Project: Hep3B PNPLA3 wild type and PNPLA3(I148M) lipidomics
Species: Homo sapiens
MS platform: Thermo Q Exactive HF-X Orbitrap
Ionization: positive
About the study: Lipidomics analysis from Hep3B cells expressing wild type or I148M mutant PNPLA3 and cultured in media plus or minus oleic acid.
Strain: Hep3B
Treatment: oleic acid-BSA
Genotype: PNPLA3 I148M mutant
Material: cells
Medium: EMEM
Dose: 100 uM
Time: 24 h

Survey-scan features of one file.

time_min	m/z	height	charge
0.86	202.180	5.2e5	1
0.88	261.131	5.2e6	1
0.88	226.951	2.2e6	-
0.88	258.110	9.3e5	-
0.88	305.157	7.1e5	1
0.88	362.926	5.2e5	-
0.89	239.149	1.9e6	1
0.89	245.099	1.4e6	-
0.89	256.175	1.1e6	1
0.89	414.336	9.7e5	1
0.91	275.146	1.4e6	1
0.91	213.110	1.1e6	-
0.91	231.120	1.1e6	1
0.91	201.110	5.9e5	-
0.92	215.125	5.5e6	1
0.94	209.201	1.3e6	1
0.94	271.151	1.0e6	-
0.96	398.341	6.0e6	1
0.96	257.136	2.5e6	1
0.96	229.141	2.3e6	-
0.96	331.209	2.0e6	1
0.96	233.078	1.6e6	1
0.96	284.118	8.0e5	1
0.96	212.149	6.3e5	-
0.96	240.180	6.1e5	-
0.97	299.110	5.7e6	1
0.97	251.185	2.4e6	1
0.97	225.138	1.9e6	1
0.97	315.178	8.9e5	1
0.97	309.227	6.4e5	-
0.99	322.186	2.0e6	1
0.99	277.128	1.3e6	1
0.99	207.159	1.2e6	1
0.99	294.154	9.3e5	-
0.99	224.185	7.9e5	-
0.99	252.217	5.4e5	-
1.00	259.123	8.2e5	-
1.00	228.138	7.0e5	-
1.00	232.191	5.3e5	-
1.02	261.110	5.0e6	1
1.05	228.196	1.2e6	1
1.05	273.091	6.5e5	1
1.05	239.128	5.3e5	1
1.07	317.136	1.1e6	1
1.07	340.211	1.1e6	1
1.08	357.956	1.8e6	1
1.08	229.674	9.8e5	2
1.11	453.167	6.2e6	-
1.11	438.196	2.0e6	-
1.11	503.311	5.8e5	1
1.11	504.276	5.6e5	1
1.13	474.284	2.7e6	1
1.13	488.300	2.3e6	-
1.13	417.217	2.2e6	-
1.13	514.316	1.5e6	-
1.13	338.253	1.1e6	1
1.13	318.191	1.1e6	1
1.13	299.183	1.1e6	1
1.13	473.264	7.4e5	1
1.13	338.196	6.2e5	-
1.14	446.253	1.0e6	-
1.14	294.227	7.2e5	-
1.17	437.193	7.3e6	-
1.17	488.264	4.4e6	1
1.17	281.138	2.7e6	1
1.17	454.170	1.9e6	-
1.17	225.196	1.8e6	1
1.17	315.122	1.0e6	1
1.17	489.303	7.5e5	1
1.19	544.363	8.7e5	-
1.19	461.256	7.7e5	1
1.19	515.319	5.5e5	-
1.21	274.274	3.2e6	-
1.21	360.180	3.0e6	1
1.21	332.149	2.3e6	1
1.21	331.249	2.0e6	1
1.21	353.078	7.0e5	1
1.21	230.190	6.0e5	-
1.24	313.321	6.4e6	1
1.24	288.289	2.2e6	1
1.24	343.295	2.2e6	1
1.24	240.232	1.0e6	1
1.29	301.285	1.2e6	1
1.29	272.258	6.6e5	1
1.38	306.264	4.0e6	1
1.38	250.159	2.6e6	1
1.40	304.300	5.4e6	1
1.40	230.248	2.7e6	1
1.45	388.211	4.4e6	1
1.48	365.136	7.4e6	1
1.49	360.180	2.7e6	1
1.49	288.253	2.3e6	1
1.49	343.154	1.8e6	1
1.49	381.110	7.7e5	1
1.49	387.191	6.8e5	-
1.51	312.230	6.4e5	-
1.54	264.175	3.9e6	1
1.56	298.274	1.4e6	1
1.56	280.263	1.1e6	1
1.56	291.232	6.8e5	1
1.57	267.172	3.6e6	1
1.59	298.347	9.9e5	1
1.61	325.220	6.1e5	1
1.64	399.250	7.4e5	1
1.64	371.326	6.1e5	1
1.67	301.141	6.4e6	1
1.67	317.115	1.7e6	1
1.67	342.167	1.6e6	1
1.67	579.293	1.2e6	1
1.67	209.081	5.7e5	1
1.68	324.217	2.9e6	-
1.68	323.196	5.9e5	1
1.68	268.263	5.3e5	1
1.80	468.389	9.1e5	1
1.80	732.546	6.0e5	1
1.81	512.416	1.2e6	1
1.88	544.340	1.3e6	1
1.91	494.324	2.8e6	1
1.91	332.331	2.0e6	1
1.91	502.293	1.1e6	1
1.93	520.340	8.0e5	1
1.93	258.279	6.7e5	1
2.10	482.324	1.2e6	1
2.10	316.284	9.9e5	1
2.13	326.378	2.9e6	1
2.16	790.588	6.1e5	1
2.18	330.336	1.0e6	1
2.22	746.562	8.8e5	1
2.24	339.289	1.3e6	1
2.25	302.305	1.6e6	1
2.25	702.536	1.2e6	-
2.46	688.520	1.2e6	1
2.47	350.326	8.2e5	1
2.49	482.405	1.8e6	1
2.49	644.494	1.7e6	1
2.50	400.342	3.4e6	1
2.52	600.468	2.1e6	1
2.52	438.379	1.0e6	1
2.52	311.255	6.7e5	-
2.52	394.352	6.1e5	-
2.55	556.442	2.6e6	1
2.58	760.579	8.9e5	1
2.59	512.416	3.3e6	1
2.59	518.322	1.7e6	1
2.61	339.289	6.5e5	1
2.63	468.389	2.8e6	1
2.63	454.292	2.5e6	1
2.66	496.420	1.2e6	1
2.67	424.363	2.4e6	1
2.67	540.447	1.4e6	1
2.67	584.473	1.4e6	1
2.67	452.394	7.4e5	-
2.67	275.277	6.0e5	-
2.67	407.336	5.9e5	-
2.67	246.243	5.5e5	-
2.68	532.978	5.2e5	-
2.70	464.358	6.1e6	1
2.70	469.313	1.4e6	1
2.70	716.551	7.7e5	1
2.72	380.337	1.8e6	1
2.72	628.499	1.2e6	1
2.72	363.310	1.0e6	1
2.73	551.381	6.7e6	1
2.73	567.355	6.4e5	1
2.75	544.337	1.5e6	1
2.75	672.525	9.5e5	-
2.76	336.310	9.3e5	1
2.76	509.334	6.9e5	1
2.76	319.284	6.3e5	-
2.76	346.333	5.4e5	1
2.78	486.346	1.0e6	-
2.80	480.308	7.4e6	1
2.80	360.362	1.3e6	1
2.92	654.332	1.3e6	1
2.92	637.305	1.1e6	1
2.94	376.263	6.0e5	1
3.03	480.345	1.5e6	1
3.11	335.221	6.3e5	1
3.11	357.203	5.7e5	1
3.16	482.361	1.0e6	1
3.18	408.293	1.9e6	1
3.19	470.215	7.5e5	1
3.21	510.355	3.9e6	1
3.29	358.368	1.4e6	1
3.45	554.176	1.2e6	1
3.45	371.101	6.9e5	1
3.68	716.552	1.0e6	1
3.75	672.525	1.5e6	1
3.80	628.499	2.0e6	1
3.83	650.439	1.3e6	1
3.83	374.363	9.0e5	1
3.83	428.373	6.8e5	1
3.86	584.473	2.6e6	1
3.92	540.447	3.4e6	1
3.92	677.458	9.1e5	1
3.96	527.379	7.2e5	-
3.99	496.421	3.3e6	1
4.01	546.353	4.6e6	1
4.01	352.245	6.2e5	1
4.03	676.454	2.4e6	-
4.04	379.282	3.3e6	1
4.04	743.560	1.2e6	1
4.04	339.289	6.1e5	1
4.04	341.305	5.7e5	1
4.04	357.300	5.5e5	-
4.06	452.394	2.2e6	1
4.06	504.306	7.2e5	1
4.07	550.387	3.9e6	1
4.14	408.368	1.6e6	1
4.14	391.341	8.0e5	1
4.15	508.340	7.8e5	1
4.21	364.342	8.4e5	1
4.51	226.180	7.5e5	1
4.51	408.308	7.3e5	1
4.52	430.364	1.6e6	1
4.52	228.196	8.9e5	1
4.52	431.384	7.9e5	1
4.71	508.376	6.0e5	1
4.79	466.329	5.4e5	1
4.84	746.671	7.9e5	-
4.90	628.194	1.4e6	1
4.93	510.392	6.8e5	1
4.95	538.387	1.1e6	1
4.98	431.384	5.4e5	1
4.99	228.196	9.8e5	1
4.99	430.364	9.5e5	1
4.99	244.191	5.3e5	-
5.16	725.687	6.3e5	1
5.18	745.656	4.3e6	-
5.22	746.672	1.8e6	1
5.25	429.210	6.3e5	1
5.30	284.295	6.2e5	1
5.46	352.246	5.5e5	-
5.47	723.601	5.0e6	1
5.47	739.573	1.7e6	1
5.47	746.661	1.3e6	-
5.47	288.922	5.6e5	-
5.49	704.632	9.0e5	1
5.51	719.649	6.1e5	1
5.55	746.674	1.7e6	1
5.64	521.439	5.6e5	-
5.64	787.569	5.5e5	-
5.64	868.645	5.3e5	2
5.66	450.357	1.8e6	1
5.66	436.325	1.5e6	1
5.66	464.373	8.0e5	-
5.69	464.337	2.9e6	-
5.72	438.319	5.9e5	1
5.75	819.516	6.2e6	1
5.75	408.311	8.2e5	1
5.76	435.321	4.8e6	-
5.76	209.081	3.9e6	1
5.76	279.159	3.4e6	1
5.76	520.436	1.5e6	-
5.76	465.340	8.5e5	-
5.76	251.128	6.4e5	-
5.80	490.389	6.0e5	-
5.93	393.298	1.2e6	1
6.03	578.418	9.1e5	1
6.05	552.402	9.1e5	1
6.06	536.371	5.7e5	1
6.14	473.318	5.3e5	1
6.15	718.646	1.2e6	-
6.17	760.691	5.2e5	1
6.18	747.678	1.1e6	1
6.22	745.656	6.7e6	1
6.22	723.601	6.7e6	1
6.22	665.598	2.1e6	1
6.22	683.608	1.7e6	1
6.22	759.672	7.1e5	1
6.23	725.687	1.8e6	1
6.23	699.603	1.5e6	1
6.23	739.574	1.0e6	1
6.25	926.688	8.9e5	2
6.25	663.640	5.2e5	1
6.25	623.803	5.2e5	3
6.28	702.536	1.5e6	1
6.28	367.336	6.0e5	1
6.29	483.408	5.3e5	-
6.35	401.341	5.5e5	1
6.38	955.709	5.5e5	2
6.40	702.214	2.0e6	1
6.40	729.224	5.8e5	1
6.40	643.151	5.5e5	3
6.48	570.457	2.5e6	1
6.48	614.484	2.3e6	1
6.48	658.510	1.9e6	-
6.48	438.379	8.7e5	-
6.49	723.601	7.7e6	1
6.49	745.656	7.7e6	1
6.49	526.431	2.4e6	1
6.49	790.588	6.9e5	-
6.53	984.730	5.9e5	2
6.54	699.603	1.7e6	1
6.54	662.498	5.9e5	3
6.56	482.405	1.8e6	-
6.56	739.573	1.2e6	1
6.57	703.628	5.0e6	1
6.57	725.687	1.7e6	-
6.60	759.672	7.8e5	1
6.62	725.608	9.7e5	-
6.62	726.689	7.7e5	-
6.68	681.845	6.6e5	3
6.74	494.360	1.1e6	1
6.85	701.192	6.1e5	3
6.90	482.324	8.2e5	-
6.94	463.353	1.1e6	-
6.99	720.544	5.2e5	3
7.07	457.271	1.3e6	1
7.07	859.605	7.3e5	-
7.08	419.315	4.0e6	1
7.08	441.297	3.9e6	1
7.08	464.373	1.3e6	1
7.08	747.678	1.2e6	-
7.08	760.692	7.7e5	1
7.09	729.650	1.3e6	1
7.13	683.608	2.2e6	1
7.14	665.598	2.6e6	1
7.14	718.646	1.6e6	1
7.14	352.246	6.5e5	-
7.28	338.341	2.0e6	1
7.28	470.420	1.0e6	1
7.28	492.402	8.1e5	1
7.28	360.323	5.4e5	1
7.28	759.234	5.2e5	3
7.40	297.279	1.5e6	1
7.40	217.105	7.0e5	-
7.42	344.295	2.5e6	1
7.43	776.232	1.0e6	1
7.43	803.243	5.9e5	1
7.49	385.273	5.3e6	1
7.49	867.517	1.7e6	1
7.49	889.499	1.0e6	1
7.49	747.677	9.0e5	1
7.49	729.650	8.5e5	1
7.51	745.656	6.8e6	1
7.51	760.692	5.4e5	1
7.58	564.402	6.2e5	1
7.60	606.449	9.8e5	1
7.61	673.528	1.7e6	1
7.61	725.688	1.1e6	1
7.66	774.564	1.0e6	1
7.70	810.527	6.6e5	1
7.75	860.544	9.4e5	1
7.86	886.559	6.0e5	1
7.90	836.544	1.6e6	1
7.90	337.273	6.3e5	1
8.15	661.528	1.1e6	1
8.29	886.559	1.1e6	1
8.29	798.564	8.7e5	1
8.29	385.273	6.0e5	1
8.30	722.533	7.2e5	1
8.38	812.543	6.2e5	1
8.39	774.564	9.1e5	1
8.39	818.590	5.7e5	1
8.41	776.579	2.1e6	1
8.41	719.570	1.5e6	1
8.45	824.580	6.3e5	-
8.48	748.547	7.3e5	-
8.50	687.543	9.3e5	1
8.53	752.522	1.9e6	1
8.54	850.251	1.0e6	1
8.54	996.646	5.7e5	1
8.60	429.373	2.3e6	-
8.60	717.554	2.0e6	1
8.60	430.379	1.6e6	1
8.60	469.365	1.6e6	1
8.60	448.391	8.6e5	1
8.65	679.575	1.3e6	-
8.72	271.151	7.7e5	-
8.72	828.553	6.0e5	1
8.72	680.578	5.9e5	-
8.75	812.543	1.6e6	1
8.75	313.273	7.3e5	1
8.77	498.451	6.5e5	1
8.77	290.269	5.6e5	-
8.78	520.434	6.7e5	1
8.80	1022.662	1.3e6	1
8.80	736.490	7.0e5	1
8.80	352.245	6.1e5	-
8.81	657.593	5.0e6	1
8.83	566.454	1.0e6	-
8.84	639.582	1.2e6	1
8.86	637.624	1.3e6	1
8.86	674.619	7.6e5	-
8.90	824.579	7.1e5	-
8.93	843.514	6.8e6	1
8.93	803.521	2.3e6	1
8.93	883.533	1.6e6	1
8.93	865.496	1.3e6	1
8.93	859.482	1.2e6	1
8.93	712.526	1.0e6	1
8.93	1659.085	8.3e5	1
8.93	649.519	6.6e5	1
8.93	860.609	5.6e5	1
8.93	866.588	5.3e5	1
8.95	900.559	4.4e6	1
8.95	623.503	3.7e6	1
8.95	750.563	1.7e6	1
8.95	702.506	1.5e6	1
